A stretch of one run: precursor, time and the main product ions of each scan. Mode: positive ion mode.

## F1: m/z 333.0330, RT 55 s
98.977 [172] 107.064 [141] 113.989 [167] 118.060 [144] 121.082 [130] 125.990 [165] 128.987 [118] 140.044 [95] 140.058 [156] 142.054 [93] 149.081 [188] 156.107 [110] 173.068 [87] 175.973 [87] 177.081 [92] 186.008 [999] 189.102 [124] 198.010 [87] 225.139 [92] 226.048 [139] 228.015 [283] 287.097 [110]

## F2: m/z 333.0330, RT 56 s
56.054 [93] 56.964 [76] 67.057 [150] 95.064 [91] 98.977 [321] 98.983 [105] 113.986 [268] 114.030 [91] 116.016 [76] 128.089 [74] 128.987 [116] 141.024 [79] 149.070 [144] 168.004 [99] 168.070 [159] 168.102 [82] 183.957 [82] 186.010 [999] 188.093 [161] 205.089 [156] 228.019 [692] 240.085 [105]

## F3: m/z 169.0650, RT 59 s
56.055 [98] 69.985 [129] 81.051 [95] 81.070 [64] 82.067 [79] 83.061 [999] 87.016 [198] 87.044 [123] 88.053 [98] 94.077 [112] 96.047 [217] 96.087 [73] 105.070 [112] 109.082 [115] 109.949 [75] 111.103 [195] 123.108 [92] 137.071 [67] 137.080 [75] 138.068 [67] 152.067 [70] 152.073 [70]

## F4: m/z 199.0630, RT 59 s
83.008 [57] 86.040 [57] 96.080 [114] 96.964 [95] 99.989 [66] 111.065 [97] 111.072 [151] 112.074 [66] 114.061 [57] 116.046 [71] 117.944 [62] 122.082 [64] 123.057 [69] 124.113 [83] 125.070 [88] 135.008 [57] 140.113 [66] 153.091 [999] 154.101 [57] 172.030 [52] 181.115 [109] 182.090 [109]

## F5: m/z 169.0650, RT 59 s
66.033 [200] 66.038 [148] 77.039 [127] 77.043 [69] 83.061 [999] 87.006 [96] 94.073 [78] 95.067 [285] 96.039 [361] 96.048 [428] 102.055 [96] 104.969 [110] 106.063 [99] 108.934 [119] 110.007 [67] 111.100 [84] 122.099 [134] 123.035 [84] 123.091 [108] 123.097 [107] 124.118 [189] 135.078 [73]

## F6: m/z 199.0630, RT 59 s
55.058 [59] 71.933 [92] 85.042 [70] 85.051 [72] 96.082 [92] 103.055 [68] 104.031 [68] 108.076 [103] 109.974 [66] 112.084 [62] 112.993 [79] 113.049 [59] 113.965 [123] 114.090 [68] 116.976 [86] 121.078 [97] 127.069 [57] 134.952 [77] 141.075 [57] 153.090 [999] 153.098 [204] 163.083 [81]

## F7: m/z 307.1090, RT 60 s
80.048 [78] 114.055 [98] 115.060 [141] 128.110 [106] 134.061 [999] 136.076 [83] 137.063 [136] 144.067 [234] 148.088 [106] 152.072 [390] 159.058 [136] 168.065 [78] 168.072 [259] 172.077 [189] 176.071 [85] 176.080 [238] 177.065 [577] 177.073 [214] 204.111 [171] 230.076 [103] 248.112 [83] 271.116 [96]

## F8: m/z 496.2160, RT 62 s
73.034 [50] 115.041 [186] 214.146 [999] 215.148 [80] 228.131 [43] 232.154 [321] 232.170 [85] 233.156 [81] 257.047 [94] 259.152 [52] 274.170 [62] 275.094 [49] 288.117 [49] 295.146 [46] 311.124 [59] 346.181 [110] 347.182 [57] 364.198 [56] 384.155 [113] 452.115 [70] 478.231 [664] 496.219 [91]

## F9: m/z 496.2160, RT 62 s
108.062 [48] 196.133 [51] 214.145 [999] 215.149 [215] 232.155 [130] 283.152 [44] 346.185 [66] 381.188 [62] 461.235 [46] 478.233 [640] 479.230 [54]

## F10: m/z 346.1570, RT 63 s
74.067 [80] 85.028 [108] 88.044 [71] 94.064 [69] 106.996 [106] 132.062 [403] 132.070 [267] 160.070 [117] 177.102 [101] 178.116 [82] 182.131 [106] 204.128 [58] 214.139 [748] 214.150 [999] 215.150 [199] 242.002 [75] 251.182 [71] 254.118 [75] 260.107 [67] 267.122 [73] 269.124 [86] 286.131 [82]

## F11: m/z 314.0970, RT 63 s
87.033 [114] 107.047 [157] 107.094 [212] 119.045 [150] 119.051 [212] 123.047 [458] 131.064 [225] 136.065 [155] 136.074 [269] 145.060 [117] 148.069 [260] 148.080 [408] 160.082 [155] 165.052 [174] 165.067 [124] 167.075 [164] 172.087 [188] 209.076 [114] 225.105 [243] 250.101 [316] 250.115 [999] 278.167 [129]

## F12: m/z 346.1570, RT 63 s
100.114 [109] 111.046 [47] 129.050 [51] 132.062 [142] 132.073 [74] 139.089 [40] 157.064 [41] 173.046 [59] 175.094 [54] 209.993 [56] 210.071 [48] 214.145 [999] 215.147 [58] 215.155 [67] 239.077 [52]

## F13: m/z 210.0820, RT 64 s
94.016 [274] 106.066 [247] 108.083 [314] 111.082 [231] 120.083 [258] 121.088 [549] 122.100 [559] 122.977 [298] 134.096 [433] 135.098 [173] 136.079 [279] 146.064 [144] 148.113 [180] 162.091 [999] 163.096 [192] 164.072 [170] 164.106 [128] 164.120 [128] 177.089 [343] 179.084 [128] 180.102 [789] 192.109 [135]

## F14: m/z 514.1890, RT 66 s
97.030 [99] 150.097 [112] 151.079 [56] 152.049 [60] 177.114 [67] 186.112 [312] 187.119 [63] 197.108 [67] 204.118 [170] 209.810 [56] 214.103 [79] 214.111 [154] 216.144 [94] 232.120 [999] 234.131 [65] 250.122 [60] 269.121 [78] 305.115 [103] 330.060 [56] 344.120 [81] 450.199 [119] 497.214 [85]

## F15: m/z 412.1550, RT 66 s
68.057 [110] 97.028 [186] 112.118 [116] 123.085 [99] 130.092 [158] 136.077 [113] 148.062 [102] 149.029 [116] 152.055 [147] 155.078 [87] 184.064 [110] 198.110 [110] 206.101 [116] 221.112 [138] 235.145 [93] 242.098 [150] 244.119 [999] 262.131 [231] 281.080 [141] 289.029 [107] 313.360 [110] 376.028 [85]

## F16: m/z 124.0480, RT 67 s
67.016 [195] 67.044 [152] 68.054 [224] 69.050 [428] 71.015 [176] 77.037 [566] 77.044 [657] 79.042 [190] 79.056 [476] 80.050 [918] 81.057 [208] 81.061 [580] 82.053 [205] 82.067 [428] 85.052 [133] 94.065 [999] 95.070 [119] 106.066 [290] 107.058 [341] 108.044 [131] 109.049 [181] 109.065 [143]

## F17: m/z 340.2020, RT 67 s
98.030 [43] 110.071 [50] 111.047 [47] 123.083 [48] 140.083 [999] 147.042 [49] 160.970 [49] 175.135 [61] 180.962 [61] 190.066 [123] 196.106 [47] 206.064 [43] 210.007 [43] 220.067 [42] 226.122 [47] 234.081 [95] 241.125 [171] 241.136 [90] 242.132 [55] 264.109 [42] 278.108 [41] 323.170 [50]

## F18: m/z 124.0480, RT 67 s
67.031 [53] 77.037 [113] 77.044 [266] 78.032 [102] 79.060 [161] 80.050 [999] 81.018 [51] 81.057 [396] 81.065 [155] 94.061 [63] 94.068 [336] 95.067 [48] 96.078 [94] 96.093 [206] 106.065 [121] 107.062 [358] 107.069 [122] 108.038 [58] 108.080 [123] 110.044 [135] 110.067 [111] 122.064 [106]

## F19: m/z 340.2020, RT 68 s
111.053 [63] 119.055 [72] 122.029 [79] 123.996 [108] 131.055 [66] 140.084 [999] 141.083 [93] 141.092 [106] 151.983 [66] 164.146 [251] 177.103 [79] 196.113 [72] 196.977 [66] 206.124 [77] 207.087 [75] 210.117 [70] 220.062 [124] 234.164 [77] 241.131 [163] 246.130 [73] 263.063 [100] 297.130 [75]

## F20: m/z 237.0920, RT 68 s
110.065 [64] 120.081 [76] 121.084 [53] 122.097 [634] 128.052 [152] 131.074 [167] 134.094 [50] 136.075 [66] 146.062 [286] 146.101 [112] 146.113 [63] 147.102 [95] 148.113 [503] 158.094 [152] 174.092 [246] 175.118 [89] 175.128 [143] 191.118 [999] 192.097 [66] 192.106 [107] 219.115 [125] 220.114 [59]

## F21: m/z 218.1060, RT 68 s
70.067 [77] 80.051 [130] 86.029 [85] 87.043 [128] 98.062 [125] 110.099 [88] 112.996 [96] 113.060 [999] 113.068 [219] 120.083 [471] 121.091 [77] 122.097 [152] 137.012 [93] 141.015 [107] 148.122 [133] 156.071 [80] 159.061 [395] 159.068 [155] 174.093 [160] 191.119 [215] 192.108 [88] 201.046 [239]

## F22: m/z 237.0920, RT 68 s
121.090 [97] 122.095 [789] 122.105 [257] 123.100 [90] 128.048 [346] 131.076 [169] 146.061 [379] 146.072 [93] 146.098 [166] 148.109 [191] 148.117 [361] 158.094 [126] 160.102 [89] 174.093 [290] 174.106 [81] 175.121 [207] 191.118 [999] 192.097 [117] 192.108 [337] 219.109 [85] 219.118 [96] 220.096 [161]

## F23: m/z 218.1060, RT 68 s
55.059 [74] 69.032 [94] 77.045 [193] 87.051 [128] 95.067 [154] 111.055 [76] 113.060 [999] 113.072 [129] 114.066 [80] 115.057 [112] 120.083 [146] 122.094 [78] 125.041 [60] 132.083 [70] 141.010 [126] 147.076 [106] 159.069 [510] 172.047 [122] 173.055 [80] 174.091 [144] 191.119 [138] 201.042 [116]

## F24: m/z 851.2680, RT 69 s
323.098 [27] 499.090 [27] 570.945 [27] 619.081 [37] 620.963 [25] 658.108 [62] 716.195 [30] 720.270 [25] 833.314 [45] 851.260 [999]

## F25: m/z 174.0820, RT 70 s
70.068 [54] 76.040 [61] 77.040 [77] 79.054 [98] 79.059 [171] 81.070 [522] 97.070 [84] 102.035 [78] 103.056 [61] 104.060 [59] 110.096 [168] 111.044 [120] 118.066 [63] 128.050 [423] 130.030 [97] 130.065 [859] 130.075 [323] 131.068 [136] 146.050 [136] 146.061 [999] 147.064 [133] 160.067 [135]

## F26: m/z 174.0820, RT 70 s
77.038 [112] 77.047 [83] 79.055 [332] 81.070 [318] 92.059 [75] 93.041 [59] 94.066 [59] 101.035 [73] 103.055 [72] 110.095 [207] 128.043 [161] 128.050 [151] 129.057 [73] 130.064 [999] 130.071 [339] 131.068 [77] 133.051 [66] 146.060 [736] 146.072 [159] 147.076 [128] 147.092 [48] 156.143 [50]

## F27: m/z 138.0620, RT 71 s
65.039 [98] 77.039 [999] 78.043 [115] 79.042 [102] 79.056 [271] 80.053 [123] 91.055 [702] 91.063 [524] 92.056 [198] 93.058 [104] 93.069 [519] 93.077 [152] 94.068 [122] 94.074 [166] 95.074 [125] 103.053 [133] 105.061 [154] 108.083 [138] 119.074 [131] 120.081 [928] 120.088 [640] 121.086 [131]

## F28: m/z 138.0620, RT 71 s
55.935 [132] 66.035 [103] 77.039 [999] 78.034 [112] 79.056 [121] 81.052 [128] 91.055 [733] 92.064 [141] 93.049 [115] 93.061 [112] 93.069 [394] 93.081 [141] 94.064 [447] 94.074 [125] 95.077 [156] 103.060 [166] 108.081 [199] 108.088 [232] 110.106 [110] 118.064 [149] 120.075 [236] 120.082 [545]

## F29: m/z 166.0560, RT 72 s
84.960 [267] 91.051 [62] 93.069 [99] 93.076 [52] 94.065 [62] 103.053 [720] 104.057 [61] 106.065 [179] 107.074 [121] 108.055 [88] 120.081 [999] 121.086 [149] 121.093 [117] 122.098 [881] 125.077 [130] 133.053 [135] 138.099 [108] 148.075 [42] 150.101 [79] 151.064 [64] 152.067 [41]

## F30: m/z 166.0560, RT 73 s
77.041 [135] 84.960 [301] 84.965 [83] 91.052 [90] 91.058 [71] 93.070 [99] 103.053 [627] 103.061 [356] 104.044 [65] 104.052 [80] 104.061 [92] 106.064 [144] 107.075 [94] 119.092 [135] 120.079 [999] 120.086 [616] 121.084 [217] 121.091 [111] 122.095 [764] 122.107 [425] 151.059 [136] 151.066 [323]

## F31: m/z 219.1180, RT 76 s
77.038 [59] 79.058 [195] 86.099 [43] 105.075 [42] 107.049 [999] 107.090 [64] 108.054 [62] 113.107 [871] 118.060 [53] 121.091 [74] 131.072 [72] 141.030 [46] 145.073 [43] 146.096 [59] 148.080 [40] 148.117 [158] 165.026 [43] 174.090 [77] 201.043 [150] 205.068 [49] 219.116 [64]

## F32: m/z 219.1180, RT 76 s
107.049 [999] 107.056 [248] 108.051 [130] 111.019 [66] 111.098 [73] 113.106 [710] 113.116 [154] 121.084 [95] 127.012 [156] 130.048 [79] 137.102 [110] 137.113 [90] 146.083 [209] 146.096 [150] 160.011 [75] 160.115 [86] 171.049 [101] 173.111 [66] 174.102 [112] 175.113 [63] 175.122 [102] 191.113 [88]

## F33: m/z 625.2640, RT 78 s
100.111 [393] 100.118 [139] 130.049 [172] 226.072 [177] 244.085 [999] 245.077 [65] 245.089 [94] 248.034 [44] 262.116 [45] 371.021 [77] 376.121 [68] 376.135 [41] 434.144 [71] 479.980 [41] 508.165 [61]

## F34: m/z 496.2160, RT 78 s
97.031 [81] 100.115 [185] 121.068 [98] 133.048 [83] 133.055 [132] 140.083 [81] 150.096 [81] 196.144 [116] 208.064 [89] 214.144 [999] 214.932 [119] 215.146 [206] 232.155 [185] 266.047 [104] 309.090 [98] 320.086 [98] 325.127 [128] 403.140 [134] 416.968 [98] 442.805 [89] 478.226 [847] 478.245 [874]

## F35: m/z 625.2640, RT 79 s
100.110 [372] 100.117 [99] 130.056 [63] 189.027 [48] 226.072 [334] 233.085 [61] 244.082 [999] 245.087 [105] 293.076 [64] 376.121 [188] 446.095 [55] 503.087 [42] 580.029 [66]

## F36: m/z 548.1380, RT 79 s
143.094 [152] 155.056 [144] 177.101 [257] 192.078 [90] 202.076 [136] 226.083 [168] 238.018 [94] 248.943 [117] 274.991 [97] 284.076 [113] 287.078 [195] 311.084 [164] 385.058 [94] 405.136 [117] 428.140 [362] 446.271 [105] 488.262 [129] 530.140 [366] 530.163 [350] 531.170 [273] 531.223 [195] 548.146 [999]

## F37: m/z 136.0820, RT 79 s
67.055 [164] 81.051 [78] 82.043 [277] 92.065 [86] 93.068 [264] 95.071 [78] 109.074 [117] 119.051 [95] 119.076 [147] 120.078 [363] 120.084 [204] 121.090 [999] 122.099 [225] 134.097 [225]

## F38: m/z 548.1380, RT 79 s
113.020 [204] 194.022 [243] 215.122 [321] 232.161 [311] 274.979 [233] 284.074 [369] 287.106 [670] 305.088 [253] 316.148 [233] 326.993 [223] 328.968 [243] 333.927 [282] 357.034 [243] 372.985 [233] 376.997 [223] 378.177 [447] 396.944 [282] 442.138 [253] 461.937 [942] 521.675 [272] 530.146 [816] 548.133 [999]

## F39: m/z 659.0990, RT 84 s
303.122 [52] 305.092 [49] 335.004 [52] 420.189 [82] 437.046 [131] 465.016 [60] 467.018 [109] 467.049 [999] 467.137 [51] 497.986 [45] 501.214 [43] 513.014 [67] 549.117 [54] 603.137 [49]

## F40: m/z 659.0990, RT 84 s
215.057 [59] 216.052 [70] 233.057 [72] 237.024 [61] 253.017 [70] 340.155 [181] 426.122 [59] 426.155 [75] 429.066 [59] 431.117 [59] 449.035 [111] 467.041 [999] 467.067 [294] 468.052 [111] 468.066 [114] 472.056 [61] 504.980 [64] 514.978 [100] 525.077 [61] 527.984 [95] 550.187 [78] 567.232 [61]

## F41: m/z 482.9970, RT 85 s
118.095 [84] 128.065 [92] 136.072 [103] 166.068 [100] 215.054 [137] 237.031 [118] 264.987 [137] 290.961 [999] 291.963 [184] 320.955 [71] 324.144 [74] 332.102 [153] 336.037 [71] 365.059 [79] 378.101 [63] 379.259 [92] 405.122 [89] 406.952 [116] 454.256 [74] 465.001 [200] 465.017 [311] 483.004 [166]

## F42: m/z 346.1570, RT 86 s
84.045 [179] 100.116 [79] 114.057 [69] 115.009 [179] 115.014 [104] 116.066 [179] 132.070 [156] 137.090 [74] 139.050 [138] 154.976 [138] 154.988 [67] 170.938 [85] 177.101 [103] 181.097 [69] 187.039 [72] 214.145 [999] 215.162 [233] 216.067 [72] 246.150 [74] 257.036 [67] 273.019 [79] 315.082 [69]

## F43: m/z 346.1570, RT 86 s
77.040 [104] 84.083 [79] 100.114 [148] 110.977 [109] 110.983 [81] 114.058 [96] 115.038 [86] 118.045 [77] 130.051 [104] 132.067 [123] 154.977 [83] 155.001 [141] 170.029 [116] 187.025 [123] 196.136 [88] 204.099 [111] 214.144 [999] 214.157 [261] 214.165 [166] 219.046 [86] 238.987 [83] 296.125 [81]

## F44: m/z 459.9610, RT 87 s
98.089 [84] 100.115 [310] 161.126 [144] 175.077 [75] 177.102 [129] 180.996 [84] 196.024 [99] 209.910 [78] 215.051 [132] 216.045 [102] 242.070 [99] 245.090 [99] 259.015 [84] 263.152 [81] 267.981 [102] 268.976 [999] 310.138 [75] 331.097 [114] 343.084 [214] 367.101 [165] 415.058 [78] 442.053 [150]

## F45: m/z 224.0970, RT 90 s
106.063 [43] 122.097 [259] 134.097 [367] 135.100 [67] 135.108 [61] 162.092 [999] 163.094 [62] 180.102 [547]

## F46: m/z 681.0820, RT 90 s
97.026 [51] 251.100 [40] 262.166 [91] 317.082 [90] 461.015 [49] 489.012 [293] 489.029 [999] 490.025 [212] 490.047 [154] 490.105 [59] 505.594 [44] 506.996 [68] 547.009 [44] 670.156 [44]

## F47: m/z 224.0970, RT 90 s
106.065 [73] 122.098 [133] 134.097 [419] 135.101 [124] 162.092 [999] 163.101 [52] 180.103 [403]

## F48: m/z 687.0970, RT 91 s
232.162 [41] 336.021 [47] 473.054 [147] 475.043 [83] 482.981 [44] 495.046 [999] 495.985 [107] 496.038 [139] 497.065 [41]

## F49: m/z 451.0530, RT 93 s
208.084 [54] 237.036 [151] 241.007 [203] 259.004 [227] 259.016 [999] 260.002 [52] 260.017 [73] 260.024 [127]

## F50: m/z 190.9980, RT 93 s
103.058 [69] 104.050 [66] 105.034 [63] 105.070 [72] 106.065 [95] 120.040 [75] 121.084 [115] 121.092 [158] 122.050 [63] 122.094 [112] 128.046 [78] 130.066 [121] 131.076 [999] 136.077 [81] 146.063 [66] 146.097 [325] 147.099 [66] 148.110 [112] 157.082 [72] 164.111 [262] 174.093 [161] 175.051 [66]

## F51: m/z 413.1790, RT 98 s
96.049 [84] 100.018 [76] 108.065 [65] 149.961 [111] 152.044 [407] 152.055 [247] 153.045 [114] 156.072 [84] 161.033 [122] 200.042 [81] 208.993 [76] 219.140 [71] 226.155 [193] 244.157 [999] 245.170 [103] 262.163 [263] 263.062 [198] 279.152 [152] 299.131 [81] 354.047 [114] 376.985 [73] 395.213 [90]

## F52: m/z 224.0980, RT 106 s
91.055 [44] 93.076 [47] 97.951 [75] 97.971 [77] 105.078 [56] 111.086 [59] 122.097 [999] 123.097 [79] 133.071 [69] 137.967 [78] 160.116 [48] 178.102 [93] 178.130 [142] 207.086 [46]

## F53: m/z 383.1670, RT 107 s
79.059 [78] 80.047 [107] 112.059 [78] 124.081 [94] 132.064 [102] 152.047 [999] 153.046 [81] 163.036 [236] 214.147 [536] 220.034 [70] 227.117 [164] 231.005 [78] 232.159 [67] 239.114 [75] 240.091 [70] 254.124 [78] 267.108 [91] 272.052 [91] 296.983 [97] 306.013 [132] 324.216 [97] 348.187 [89]

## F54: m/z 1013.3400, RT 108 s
665.967 [41] 798.071 [41] 931.236 [37] 964.287 [37] 995.055 [60] 1013.329 [999]

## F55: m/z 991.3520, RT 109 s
127.043 [139] 253.072 [42] 325.083 [55] 325.113 [999] 451.172 [40] 487.177 [261] 649.218 [77] 789.052 [40] 811.279 [139] 830.307 [102] 991.344 [58]

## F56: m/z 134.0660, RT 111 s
77.038 [999] 77.043 [305] 79.054 [437] 79.062 [124] 81.069 [152] 81.074 [60] 89.041 [47] 91.052 [215] 91.059 [125] 92.056 [58] 106.062 [410] 106.070 [482] 107.072 [61] 117.056 [45] 118.066 [142] 119.072 [52] 132.081 [212]

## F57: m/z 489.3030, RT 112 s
114.091 [93] 150.096 [56] 154.096 [54] 156.108 [75] 200.140 [67] 211.082 [52] 214.145 [999] 215.153 [151] 224.132 [107] 230.993 [77] 232.156 [852] 241.151 [85] 243.056 [170] 287.129 [276] 289.068 [81] 301.107 [77] 368.048 [75] 395.180 [59] 425.786 [73] 436.206 [67] 438.149 [57] 445.148 [97]

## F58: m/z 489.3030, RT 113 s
114.097 [122] 116.080 [47] 120.080 [69] 126.095 [49] 178.132 [117] 180.112 [55] 211.113 [84] 214.143 [679] 214.154 [99] 215.142 [164] 221.097 [70] 232.156 [999] 233.149 [52] 241.154 [54] 242.160 [70] 258.105 [72] 258.185 [69] 282.163 [47] 294.976 [52] 295.038 [67] 344.089 [55] 354.072 [47]

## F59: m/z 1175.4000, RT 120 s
364.192 [30] 432.111 [37] 722.143 [42] 745.478 [37] 792.700 [27] 896.265 [34] 959.592 [28] 995.388 [33] 1159.301 [42] 1175.384 [999]

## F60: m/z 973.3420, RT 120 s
145.044 [46] 281.151 [40] 289.112 [52] 325.098 [81] 325.119 [999] 326.116 [107] 326.135 [65] 451.143 [80] 487.171 [360] 489.160 [92] 649.221 [145] 649.242 [48] 650.225 [54] 695.245 [46] 811.268 [92] 965.267 [40]

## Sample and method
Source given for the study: cover crops
Preparation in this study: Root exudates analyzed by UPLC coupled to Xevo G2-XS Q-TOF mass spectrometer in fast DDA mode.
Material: root exudate
Project: CoverCrop RootExudates LCMS/MS DDA
Accession: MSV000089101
